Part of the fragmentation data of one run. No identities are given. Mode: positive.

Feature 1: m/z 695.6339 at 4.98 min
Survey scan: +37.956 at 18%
#Ion m/z	INTENSITY
176.874	100
370.753	100
178.875	75
452.697	75
468.731	75
395.804	25
412.759	25
414.766	25
430.758	25
470.713	25
493.792	25
512.699	25
527.763	25
117.096	21
156.047	21
190.937	21
234.851	21
316.794	21
319.880	21
372.753	21
403.118	21
416.757	21

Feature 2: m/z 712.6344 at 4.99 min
#Ion m/z	INTENSITY
508.663	100
176.879	35
452.700	26
454.687	26
552.669	26
178.875	18
446.678	18
456.802	18
526.614	18
606.651	18
314.796	9
374.853	9
396.786	9
416.846	9
418.880	9
494.769	9
516.824	9
528.609	9
550.642	9
590.575	9
694.291	9
180.877	8

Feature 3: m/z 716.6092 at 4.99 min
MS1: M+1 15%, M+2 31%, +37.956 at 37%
#Ion m/z	INTENSITY
592.602	100
178.879	60
396.786	40
452.760	40
526.624	40
550.728	40
176.879	20
316.786	20
354.784	20
398.751	20
412.765	20
454.672	20
458.778	20
494.760	20
496.759	20
508.675	20
512.664	20
534.723	20
610.593	20
712.834	20
180.871	17
249.972	17

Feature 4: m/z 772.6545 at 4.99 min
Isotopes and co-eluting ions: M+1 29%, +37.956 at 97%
#Ion m/z	INTENSITY
550.672	100
552.669	49
508.663	36
568.683	35
606.634	32
452.697	25
470.723	20
454.690	15
648.652	15
176.874	10
372.756	10
468.712	10
514.737	10
592.622	10
178.872	5
414.746	5
416.734	5
472.694	5
510.652	5
512.756	5
566.714	5
570.726	5

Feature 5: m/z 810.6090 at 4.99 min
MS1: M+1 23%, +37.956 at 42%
#Ion m/z	INTENSITY
606.644	100
552.652	62
508.656	46
590.602	46
593.594	46
650.640	46
704.604	46
176.876	31
470.720	31
550.678	31
568.700	31
582.584	31
608.629	31
178.887	15
454.696	15
514.680	15
516.831	15
593.081	15
594.101	15
606.478	15
624.589	15
626.610	15

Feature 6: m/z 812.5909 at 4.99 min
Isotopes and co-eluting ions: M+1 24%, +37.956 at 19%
#Ion m/z	INTENSITY
590.609	100
608.643	56
688.574	44
606.634	35
706.612	35
510.652	26
508.659	18
552.649	18
554.686	18
584.580	18
592.588	18
593.584	18
646.571	18
176.887	9
412.819	9
418.860	9
452.754	9
454.684	9
456.787	9
528.619	9
550.672	9
556.746	9

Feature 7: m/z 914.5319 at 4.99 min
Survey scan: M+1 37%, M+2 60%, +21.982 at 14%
#Ion m/z	INTENSITY
728.508	100
746.543	45
648.556	40
688.630	40
730.516	24
178.872	16
590.609	16
610.704	16
646.578	16
666.522	16
690.589	16
692.581	16
729.494	16
136.940	8
176.883	8
508.666	8
582.604	8
594.574	8
608.653	8
650.590	8
652.642	8
668.090	8

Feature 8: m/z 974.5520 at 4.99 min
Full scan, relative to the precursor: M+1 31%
#Ion m/z	INTENSITY
746.532	100
728.512	97
744.548	89
788.539	27
730.520	20
790.553	20
176.876	13
648.563	13
690.593	13
748.541	13
646.550	7
650.608	7
688.567	7
708.574	7
710.543	7
729.517	7
731.488	7
740.585	7
759.500	7
760.503	7
792.545	7
806.608	7

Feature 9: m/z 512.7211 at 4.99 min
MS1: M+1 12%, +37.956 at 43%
#Ion m/z	INTENSITY
176.874	100
94.930	76
178.883	27
136.945	20
138.940	20
314.788	20
316.791	20
234.915	7
370.767	7
388.702	7
414.751	7
456.694	7
115.983	6
158.997	6
162.112	6
273.119	6
294.199	6
318.788	6
328.967	6
354.866	6
412.953	6
414.980	6

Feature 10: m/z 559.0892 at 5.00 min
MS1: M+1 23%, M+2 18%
#Ion m/z	INTENSITY
284.978	100
559.086	92
307.016	12
248.960	9
266.968	9
313.073	9
136.941	6
180.966	6

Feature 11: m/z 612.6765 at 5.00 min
#Ion m/z	INTENSITY
452.691	100
176.878	83
284.978	67
559.089	67
370.751	50
372.750	50
313.080	33
388.707	33
444.663	33
148.073	17
178.879	17
221.084	17
266.963	17
307.013	17
314.774	17
318.898	17
355.080	17
356.856	17
357.056	17
358.068	17
390.724	17
414.763	17

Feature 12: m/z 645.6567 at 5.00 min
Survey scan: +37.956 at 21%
#Ion m/z	INTENSITY
176.876	100
178.875	25
370.751	25
444.699	25
452.703	25
459.672	25
470.689	25
547.231	25
318.788	21
351.912	21
357.058	21
371.113	21
375.751	21
414.763	21
451.355	21
458.697	21
496.681	21
503.939	21
524.951	21
541.072	21
582.231	21
593.628	21

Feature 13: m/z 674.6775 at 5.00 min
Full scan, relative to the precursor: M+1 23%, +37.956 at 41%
#Ion m/z	INTENSITY
452.691	100
176.874	35
372.750	32
508.656	31
550.675	25
470.716	24
454.690	22
370.748	10
414.757	10
468.709	10
178.875	7
412.762	7
416.751	7
552.669	7

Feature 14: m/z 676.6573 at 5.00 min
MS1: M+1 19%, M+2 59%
#Ion m/z	INTENSITY
508.653	100
452.694	37
454.693	36
552.659	25
176.878	16
374.747	8
550.668	8
178.875	5
370.748	5
372.728	5
456.697	5
470.713	5

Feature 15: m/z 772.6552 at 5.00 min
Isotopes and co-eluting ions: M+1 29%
#Ion m/z	INTENSITY
550.668	100
606.644	41
452.694	34
552.665	31
568.703	23
176.878	16
470.726	16
512.731	16
650.640	16
454.684	12
468.734	12
648.660	12
372.750	8
416.766	8
514.734	8
566.691	8
570.692	8
590.602	8

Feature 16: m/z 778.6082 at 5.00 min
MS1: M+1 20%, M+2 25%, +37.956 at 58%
#Ion m/z	INTENSITY
592.598	100
610.624	27
176.876	21
512.664	21
550.672	16
178.874	11
452.694	11
470.741	11
508.663	11
552.675	11
594.611	11
606.617	11
554.679	5
556.667	5
568.713	5
590.629	5
590.763	5
593.608	5
648.624	5
650.630	5
200.903	5
311.194	5

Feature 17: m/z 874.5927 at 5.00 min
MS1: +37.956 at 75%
#Ion m/z	INTENSITY
646.564	100
688.570	86
690.567	54
592.608	25
608.622	25
708.597	25
590.612	20
706.604	20
176.872	15
554.646	15
648.567	15
610.628	10
668.537	10
178.870	5
552.642	5
582.628	5
593.587	5
606.630	5
641.582	5
650.630	5
652.624	5
659.582	5

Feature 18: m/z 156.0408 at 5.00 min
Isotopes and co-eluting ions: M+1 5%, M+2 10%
#Ion m/z	INTENSITY
112.061	100
81.079	25
69.026	21
70.076	21
72.090	21
85.084	21
96.089	21
96.972	21
129.069	21

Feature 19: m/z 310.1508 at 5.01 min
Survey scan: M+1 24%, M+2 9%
#Ion m/z	INTENSITY
70.065	100
101.066	50
213.121	50
310.151	50
40.969	43
123.072	43
127.078	43
167.115	43
171.932	43
178.119	43
264.167	43
292.206	43

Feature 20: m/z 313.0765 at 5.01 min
#Ion m/z	INTENSITY
176.874	100
94.934	65
86.909	16
40.966	14
69.001	14
96.936	14
110.977	14
114.094	14
121.107	14
179.958	14
205.081	14
207.038	14
209.164	14

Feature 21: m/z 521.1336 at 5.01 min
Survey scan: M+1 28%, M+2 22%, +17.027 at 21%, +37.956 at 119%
#Ion m/z	INTENSITY
331.083	100
176.878	20
298.813	20
521.137	12
178.881	8
300.813	4
330.058	4
354.792	4
396.786	4

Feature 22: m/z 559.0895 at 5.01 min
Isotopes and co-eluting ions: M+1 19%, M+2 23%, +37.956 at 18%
#Ion m/z	INTENSITY
284.973	100
559.086	96
180.928	8
307.008	8
94.930	5
176.878	5
248.962	5
266.970	5
279.010	5
313.068	5
331.101	5

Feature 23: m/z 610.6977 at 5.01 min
#Ion m/z	INTENSITY
370.753	100
559.080	92
284.975	29
412.753	29
176.879	22
221.084	22
314.788	22
316.784	22
414.754	22
355.080	15
356.053	15
388.721	15
456.682	15
468.725	15
512.670	15
147.069	7
178.883	7
234.913	7
306.996	7
390.691	7
454.675	7
60.085	6

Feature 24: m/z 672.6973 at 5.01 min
#Ion m/z	INTENSITY
370.751	100
452.697	60
468.728	49
414.766	37
176.879	17
412.762	17
470.710	17
550.659	17
314.786	13
316.781	13
178.870	9
372.745	9
454.678	9
566.698	9
334.801	4
355.062	4
413.479	4
416.749	4
510.737	4
512.699	4

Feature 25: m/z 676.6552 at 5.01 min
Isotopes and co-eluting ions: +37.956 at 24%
#Ion m/z	INTENSITY
508.659	100
454.696	45
452.691	40
176.876	23
510.674	11
552.669	11
372.742	8
178.866	6
370.759	6
414.751	6
456.670	6
468.737	6
470.720	6
472.734	6

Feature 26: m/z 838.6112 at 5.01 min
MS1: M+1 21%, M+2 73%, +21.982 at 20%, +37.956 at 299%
#Ion m/z	INTENSITY
590.605	100
592.595	44
608.626	18
591.603	14
610.624	10
176.874	5
652.624	5

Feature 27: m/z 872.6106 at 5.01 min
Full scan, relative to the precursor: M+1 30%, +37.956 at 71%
#Ion m/z	INTENSITY
590.605	100
688.578	58
608.633	37
592.602	25
706.604	23
606.634	16
591.603	12
646.582	12
704.615	12
176.878	9
552.662	9
610.621	9
650.651	9
690.574	9
508.663	6
593.591	6
652.638	6
708.589	6

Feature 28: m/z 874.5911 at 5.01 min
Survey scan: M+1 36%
#Ion m/z	INTENSITY
690.567	100
646.575	71
688.570	68
590.592	41
592.602	20
706.604	16
608.622	12
708.612	12
176.883	8
606.630	8
610.641	8
619.588	8
648.563	8
652.624	8
704.577	8
94.932	4
136.940	4
178.860	4
552.646	4
554.653	4
591.569	4
594.608	4

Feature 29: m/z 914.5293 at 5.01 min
#Ion m/z	INTENSITY
728.519	100
746.536	94
730.520	56
790.537	45
666.529	33
688.626	33
708.600	33
176.870	22
610.635	22
646.553	22
648.563	22
672.602	22
690.585	22
692.566	22
748.549	22
590.588	11
591.593	11
592.629	11
594.601	11
619.553	11
632.651	11
634.639	11

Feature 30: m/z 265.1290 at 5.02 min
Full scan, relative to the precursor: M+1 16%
#Ion m/z	INTENSITY
118.085	100
119.091	100
103.009	50
224.173	50
225.825	50
226.081	50
226.278	50
226.762	50
226.876	50
58.068	43
59.075	43
84.911	43
93.071	43
97.067	43
112.007	43
144.048	43
145.018	43
148.121	43
150.920	43
191.005	43
223.836	43
227.101	43

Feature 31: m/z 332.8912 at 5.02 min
#Ion m/z	INTENSITY
136.941	100
176.876	4

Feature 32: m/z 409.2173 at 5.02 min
#Ion m/z	INTENSITY
409.212	100
136.941	19
89.057	2
176.872	2
391.149	2
55.061	2
80.055	2
112.903	2
118.093	2
126.060	2
135.050	2
208.093	2
214.951	2
222.082	2
236.084	2
271.209	2
276.140	2
299.122	2
304.125	2
313.135	2
333.162	2

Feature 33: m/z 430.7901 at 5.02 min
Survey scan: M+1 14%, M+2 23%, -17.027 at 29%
#Ion m/z	INTENSITY
136.943	100
409.224	15
234.913	11
176.881	5

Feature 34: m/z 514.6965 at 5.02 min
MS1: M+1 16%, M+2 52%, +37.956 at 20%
#Ion m/z	INTENSITY
176.872	100
136.945	21
314.786	21
316.791	21
178.874	14
220.911	14
416.740	14
452.703	14
234.915	7
318.775	7
318.896	7
370.742	7
458.678	7
57.077	6
99.046	6
138.947	6
142.092	6
182.869	6
188.919	6
224.800	6
236.908	6
317.900	6

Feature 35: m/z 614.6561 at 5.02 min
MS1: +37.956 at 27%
#Ion m/z	INTENSITY
176.878	100
454.681	74
452.697	59
446.680	45
508.659	45
314.836	30
372.742	30
316.764	15
318.883	15
320.881	15
356.848	15
358.805	15
370.753	15
374.853	15
388.713	15
390.702	15
418.851	15
94.937	13
160.899	13
177.111	13
178.883	13
224.087	13

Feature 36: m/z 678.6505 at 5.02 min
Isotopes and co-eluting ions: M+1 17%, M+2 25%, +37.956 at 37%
#Ion m/z	INTENSITY
510.655	100
454.696	35
456.685	24
176.874	15
554.679	15
178.874	10
452.682	10
474.688	10
508.656	10
314.788	5
472.709	5
512.667	5
138.917	4
163.115	4
204.066	4
287.072	4
331.221	4
369.053	4
372.750	4
374.739	4
382.785	4
414.757	4

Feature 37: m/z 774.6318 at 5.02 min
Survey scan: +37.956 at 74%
#Ion m/z	INTENSITY
508.656	100
606.623	83
552.662	58
590.605	55
608.633	31
176.874	25
454.696	25
510.664	25
570.695	25
452.691	19
550.685	12
650.622	12
374.758	6
468.731	6
470.729	6
472.737	6
554.676	6
676.313	6
676.547	6
178.866	5
197.099	5
313.680	5

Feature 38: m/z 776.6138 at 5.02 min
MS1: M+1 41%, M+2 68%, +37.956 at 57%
#Ion m/z	INTENSITY
590.602	100
608.629	30
510.655	20
508.672	16
552.662	12
606.648	12
176.879	8
178.875	8
554.656	8
591.589	8
592.615	8
652.635	8
512.654	4
572.664	4
588.773	4
590.739	4
610.603	4
650.658	4

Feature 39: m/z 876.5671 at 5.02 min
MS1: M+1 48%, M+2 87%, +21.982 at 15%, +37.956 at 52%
#Ion m/z	INTENSITY
646.557	100
690.556	39
648.567	26
176.876	14
592.598	14
692.555	14
610.635	10
178.870	7
660.564	7
708.604	7
770.495	7

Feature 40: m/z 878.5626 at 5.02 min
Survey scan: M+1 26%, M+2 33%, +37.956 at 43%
#Ion m/z	INTENSITY
648.567	100
646.578	18
690.593	18
692.573	18
650.576	13
176.878	9
592.622	9
661.539	9
662.566	9
583.113	4
590.585	4
594.563	4
610.607	4
611.572	4
619.574	4
620.568	4
647.529	4
659.560	4
682.650	4
694.576	4
710.599	4

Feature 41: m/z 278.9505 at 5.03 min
#Ion m/z	INTENSITY
149.024	100
178.876	14
98.980	12
57.071	11

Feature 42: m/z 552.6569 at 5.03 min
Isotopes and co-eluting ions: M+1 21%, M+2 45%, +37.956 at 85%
#Ion m/z	INTENSITY
149.024	100
176.874	47
178.876	47
452.698	47
454.691	47
98.976	23
201.044	23
508.663	23
57.074	12
158.042	12
196.967	12
279.095	12
314.781	12
316.767	12
370.748	12
80.031	10
94.992	10
116.996	10
121.034	10
122.074	10
138.948	10
143.120	10

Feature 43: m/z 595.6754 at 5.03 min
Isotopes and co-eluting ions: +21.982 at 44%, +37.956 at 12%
#Ion m/z	INTENSITY
176.880	100
452.686	100
553.287	100
178.876	86
180.873	86
280.124	86
301.794	86
315.932	86
399.762	86
451.314	86
454.697	86
467.099	86
470.293	86
494.145	86
552.187	86
577.366	86
592.592	86
595.668	86

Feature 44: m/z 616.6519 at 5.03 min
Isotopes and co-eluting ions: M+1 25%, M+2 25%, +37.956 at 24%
#Ion m/z	INTENSITY
454.697	100
176.872	67
374.753	67
396.784	67
510.656	67
358.824	33
360.818	33
448.670	33
178.868	29
232.120	29
266.112	29
275.088	29
316.782	29
318.889	29
372.751	29
406.270	29
414.781	29
448.783	29
456.800	29
459.055	29
474.674	29
493.689	29

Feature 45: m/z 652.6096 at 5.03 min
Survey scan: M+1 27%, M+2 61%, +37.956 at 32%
#Ion m/z	INTENSITY
590.593	100
176.882	67
456.809	67
507.276	67
358.808	33
372.756	33
396.792	33
409.204	33
410.206	33
452.677	33
454.703	33
508.258	33
510.662	33
616.434	33
183.219	29
263.147	29
277.875	29
281.120	29
298.811	29
316.777	29
342.240	29
392.716	29

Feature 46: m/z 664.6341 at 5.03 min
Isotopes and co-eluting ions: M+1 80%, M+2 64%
#Ion m/z	INTENSITY
176.880	100
478.702	100
652.374	100
496.688	50
507.289	50
522.302	50
178.883	43
195.996	43
283.199	43
289.960	43
316.787	43
345.241	43
370.762	43
376.744	43
439.726	43
452.703	43
454.700	43
456.734	43
459.269	43
462.095	43
468.743	43
476.712	43

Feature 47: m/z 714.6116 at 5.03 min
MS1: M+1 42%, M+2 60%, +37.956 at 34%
#Ion m/z	INTENSITY
590.603	100
510.665	75
176.882	50
454.697	50
508.654	50
528.642	50
374.853	25
414.781	25
452.677	25
456.683	25
456.785	25
554.680	25
608.630	25
202.066	21
264.106	21
316.797	21
338.840	21
341.068	21
387.144	21
396.778	21
456.226	21
458.787	21

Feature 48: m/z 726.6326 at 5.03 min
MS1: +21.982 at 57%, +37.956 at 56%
#Ion m/z	INTENSITY
176.874	100
590.616	50
456.683	25
496.672	25
528.635	25
714.261	25
138.920	21
176.006	21
177.879	21
178.872	21
314.781	21
357.306	21
366.999	21
398.894	21
412.817	21
432.852	21
437.777	21
440.717	21
452.698	21
454.712	21
471.831	21
481.785	21

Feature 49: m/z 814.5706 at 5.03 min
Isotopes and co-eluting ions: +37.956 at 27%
#Ion m/z	INTENSITY
646.576	100
592.599	50
690.571	50
176.878	37
456.788	25
584.587	25
590.575	25
594.588	25
610.639	25
612.731	25
178.868	12
452.751	12
550.748	12
586.580	12
632.644	12
648.582	12
688.579	12
726.303	12
314.784	11
325.193	11
359.146	11
360.815	11

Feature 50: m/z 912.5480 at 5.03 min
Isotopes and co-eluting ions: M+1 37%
#Ion m/z	INTENSITY
744.534	100
646.551	60
664.536	40
690.590	40
728.520	40
746.552	40
788.556	40
176.885	20
590.593	20
592.589	20
648.557	20
659.550	20
664.652	20
666.534	20
708.609	20
710.683	20
814.277	20
178.870	17
586.597	17
608.619	17
612.717	17
618.690	17

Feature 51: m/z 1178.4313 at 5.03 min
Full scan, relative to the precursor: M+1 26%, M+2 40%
#Ion m/z	INTENSITY
868.408	100
870.443	40
912.400	40
930.448	40
744.530	20
886.377	20
94.930	17
422.703	17
666.563	17
747.082	17
756.491	17
788.567	17
800.414	17
810.608	17
830.437	17
839.431	17
839.972	17
840.485	17
851.993	17
860.624	17
867.452	17
868.160	17

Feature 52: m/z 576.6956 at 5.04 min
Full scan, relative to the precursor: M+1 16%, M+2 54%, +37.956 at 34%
#Ion m/z	INTENSITY
452.695	100
176.878	75
178.870	50
318.891	50
314.794	25
320.884	25
370.759	25
372.748	25
374.840	25
459.323	25
113.057	21
159.090	21
181.040	21
243.136	21
245.927	21
246.979	21
276.825	21
280.960	21
290.106	21
308.843	21
335.882	21
336.915	21

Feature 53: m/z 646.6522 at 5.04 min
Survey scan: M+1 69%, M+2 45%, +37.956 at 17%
#Ion m/z	INTENSITY
452.692	100
176.874	22
590.589	22
372.751	15
314.774	7
454.691	7
460.689	7
638.362	7
178.874	6
180.883	6
260.324	6
271.911	6
331.718	6
340.075	6
370.751	6
388.713	6
407.223	6
412.757	6
440.233	6
442.219	6
442.834	6
449.686	6

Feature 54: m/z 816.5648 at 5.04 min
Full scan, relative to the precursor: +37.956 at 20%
#Ion m/z	INTENSITY
176.874	100
454.727	67
594.595	67
648.578	67
514.732	33
534.701	33
536.701	33
592.575	33
632.602	33
646.279	33
650.584	33
692.552	33
798.285	33
178.868	29
207.105	29
408.113	29
411.148	29
420.199	29
424.751	29
460.782	29
492.681	29
538.298	29

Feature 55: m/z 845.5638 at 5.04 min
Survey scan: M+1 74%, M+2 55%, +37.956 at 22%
#Ion m/z	INTENSITY
615.604	100
610.573	50
816.790	50
178.870	43
428.128	43
465.224	43
529.152	43
536.698	43
541.213	43
549.812	43
551.675	43
553.059	43
582.639	43
591.617	43
596.577	43
597.597	43
629.552	43
648.571	43
650.720	43
671.455	43
677.630	43
680.673	43

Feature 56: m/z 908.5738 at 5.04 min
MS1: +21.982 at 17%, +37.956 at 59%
#Ion m/z	INTENSITY
660.565	100
704.612	100
748.619	100
802.587	100
176.882	50
178.874	50
659.543	50
661.562	50
666.643	50
669.563	50
845.226	50
355.075	43
508.666	43
552.666	43
570.716	43
583.395	43
583.626	43
601.244	43
601.747	43
614.726	43
617.649	43
620.561	43

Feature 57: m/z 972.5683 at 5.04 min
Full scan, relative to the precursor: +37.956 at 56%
#Ion m/z	INTENSITY
744.538	100
788.556	100
176.876	67
660.554	67
690.579	67
708.601	67
804.582	67
646.515	33
661.547	33
662.560	33
688.568	33
706.613	33
728.486	33
730.509	33
746.521	33
786.568	33
806.569	33
908.258	33
178.878	29
592.619	29
606.635	29
610.656	29

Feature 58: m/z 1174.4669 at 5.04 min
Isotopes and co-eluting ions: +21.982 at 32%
#Ion m/z	INTENSITY
926.470	100
788.571	67
786.517	33
884.441	33
886.436	33
928.456	33
159.106	29
176.882	29
317.109	29
550.343	29
565.221	29
662.375	29
672.584	29
710.544	29
728.532	29
811.473	29
828.490	29
845.917	29
849.103	29
851.488	29
852.768	29
866.000	29

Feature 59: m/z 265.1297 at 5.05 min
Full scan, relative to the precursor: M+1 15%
#Ion m/z	INTENSITY
103.009	100
118.090	100
84.996	67
119.089	67
145.054	67
70.057	33
82.068	33
95.050	33
101.014	33
112.998	33
129.060	33
148.116	33
176.044	33
196.961	33
219.127	33
247.136	33
40.965	29
42.036	29
44.051	29
50.016	29
57.071	29
60.081	29

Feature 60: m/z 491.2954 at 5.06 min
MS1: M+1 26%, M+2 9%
#Ion m/z	INTENSITY
491.294	100
281.054	1
489.785	1
157.044	1
318.091	1
447.249	1
455.141	1

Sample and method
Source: Haliotis discus hannai
Instrument: ABI Sciex 5600 TripleTOF
This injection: acclimation: 30 °C for 62 days; method: positive ion mode, HILIC; material: hepatopancreas; treatment: 31 °C acute heat for 3 hours; heat exposure: group H exposure to 31°C for 3hours; chromatography: HILIC; Acquity UPLC BEH Amide (100 x 2.1mm, 1.7µm)
Title: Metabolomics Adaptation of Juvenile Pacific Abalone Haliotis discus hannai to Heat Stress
